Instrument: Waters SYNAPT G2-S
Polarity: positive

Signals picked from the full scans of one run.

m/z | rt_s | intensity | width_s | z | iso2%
431.131 | 214 | 3.8e2 | 48 | - | -
365.120 | 218 | 2.0e3 | 16 | - | -
391.099 | 218 | 1.6e3 | 25 | - | -
191.144 | 218 | 1.5e3 | 25 | - | -
261.110 | 218 | 1.4e3 | 28 | - | -
267.157 | 218 | 1.4e3 | 20 | - | -
231.137 | 218 | 1.1e3 | 20 | - | -
239.091 | 218 | 1.1e3 | 25 | - | -
175.076 | 218 | 5.3e2 | 28 | - | -
431.188 | 218 | 4.2e2 | 45 | - | -
427.229 | 218 | 3.9e2 | 20 | - | -
110.976 | 218 | 3.8e2 | 73 | - | -
231.101 | 222 | 2.1e3 | 16 | - | -
471.219 | 222 | 1.9e3 | 16 | 1 | -
359.131 | 222 | 1.8e3 | 23 | - | -
497.125 | 222 | 1.7e3 | 21 | - | -
173.079 | 222 | 1.7e3 | 43 | - | -
203.107 | 222 | 1.7e3 | 25 | - | -
394.196 | 222 | 1.4e3 | 28 | - | -
221.117 | 222 | 1.4e3 | 16 | - | -
469.204 | 222 | 1.3e3 | 23 | - | -
153.055 | 222 | 1.1e3 | 16 | - | -
304.157 | 222 | 9.9e2 | 23 | - | -
237.185 | 222 | 7.1e2 | 41 | - | -
165.128 | 222 | 6.6e2 | 28 | - | -
477.136 | 226 | 1.6e3 | 40 | - | -
316.212 | 226 | 1.4e3 | 36 | - | -
223.096 | 226 | 1.3e3 | 33 | - | -
215.127 | 226 | 5.4e2 | 33 | - | -
273.114 | 226 | 5.3e2 | 68 | - | -
305.101 | 226 | 4.5e2 | 25 | - | -
254.143 | 226 | 3.5e2 | 36 | - | -
116.951 | 226 | 3.3e2 | 45 | - | -
152.987 | 226 | 2.9e2 | 41 | - | -
191.107 | 231 | 1.8e3 | 16 | - | -
443.152 | 231 | 1.7e3 | 25 | - | -
263.089 | 231 | 1.3e3 | 25 | - | -
277.142 | 231 | 5.4e2 | 68 | - | -
102.014 | 231 | 3.8e2 | 132 | - | -
101.940 | 231 | 2.9e2 | 28 | - | -
423.128 | 234 | 1.1e3 | 33 | - | -
309.179 | 234 | 4.0e2 | 20 | - | -
199.181 | 239 | 1.9e3 | 28 | - | -
144.993 | 239 | 1.3e3 | 184 | - | -
147.045 | 239 | 5.2e2 | 28 | - | -
453.169 | 239 | 4.4e2 | 20 | - | -
117.959 | 239 | 2.7e2 | 36 | - | -
245.116 | 242 | 1.2e3 | 36 | - | -
289.105 | 242 | 1.0e3 | 36 | - | -
399.162 | 246 | 2.0e3 | 25 | - | -
471.184 | 246 | 1.3e3 | 36 | - | -
182.058 | 246 | 6.0e2 | 137 | - | -
125.987 | 250 | 1.3e3 | 104 | - | -
257.135 | 250 | 1.2e3 | 15 | - | -
523.253 | 250 | 1.1e3 | 28 | - | -
136.932 | 250 | 9.4e2 | 132 | - | -
142.967 | 250 | 8.1e2 | 124 | - | -
236.939 | 250 | 6.4e2 | 144 | - | -
156.043 | 250 | 6.0e2 | 36 | - | -
193.132 | 250 | 5.1e2 | 40 | - | -
110.009 | 250 | 4.3e2 | 72 | - | -
349.094 | 250 | 3.3e2 | 33 | - | -
409.146 | 254 | 1.9e3 | 33 | 1 | -
287.202 | 254 | 1.7e3 | 28 | - | -
221.117 | 254 | 1.3e3 | 25 | - | -
175.149 | 254 | 1.2e3 | 23 | - | -
218.929 | 254 | 1.1e3 | 117 | - | -
117.935 | 254 | 8.0e2 | 132 | - | -
208.944 | 254 | 7.0e2 | 36 | - | -
209.929 | 254 | 6.5e2 | 28 | - | -
197.132 | 254 | 5.9e2 | 40 | - | -
131.951 | 254 | 4.9e2 | 177 | - | -
279.158 | 254 | 4.4e2 | 84 | - | -
250.900 | 254 | 3.6e2 | 120 | - | -
455.184 | 259 | 1.8e3 | 17 | - | -
413.142 | 259 | 1.8e3 | 17 | - | -
237.110 | 259 | 1.2e3 | 40 | - | -
199.148 | 259 | 1.2e3 | 20 | - | -
236.168 | 259 | 3.4e2 | 28 | - | -
171.081 | 262 | 2.2e3 | 23 | - | -
177.128 | 262 | 2.2e3 | 16 | - | -
133.102 | 262 | 2.1e3 | 25 | - | -
446.087 | 262 | 1.9e3 | 36 | - | -
199.021 | 262 | 1.9e3 | 28 | - | -
159.117 | 262 | 1.8e3 | 20 | - | -
263.067 | 262 | 1.7e3 | 33 | - | -
131.086 | 262 | 1.7e3 | 28 | - | -
132.081 | 262 | 1.6e3 | 28 | - | -
128.063 | 262 | 1.6e3 | 20 | - | -
109.102 | 262 | 1.4e3 | 20 | - | -
189.127 | 262 | 1.4e3 | 28 | - | -
235.096 | 262 | 1.2e3 | 32 | - | -
141.070 | 262 | 1.0e3 | 25 | - | -
173.097 | 262 | 1.0e3 | 33 | - | -
157.101 | 262 | 9.0e2 | 36 | - | -
171.117 | 262 | 8.0e2 | 41 | - | -
179.107 | 262 | 7.6e2 | 56 | - | -
229.155 | 262 | 7.5e2 | 28 | - | -
185.131 | 262 | 7.0e2 | 36 | - | -
339.176 | 262 | 5.9e2 | 45 | - | -
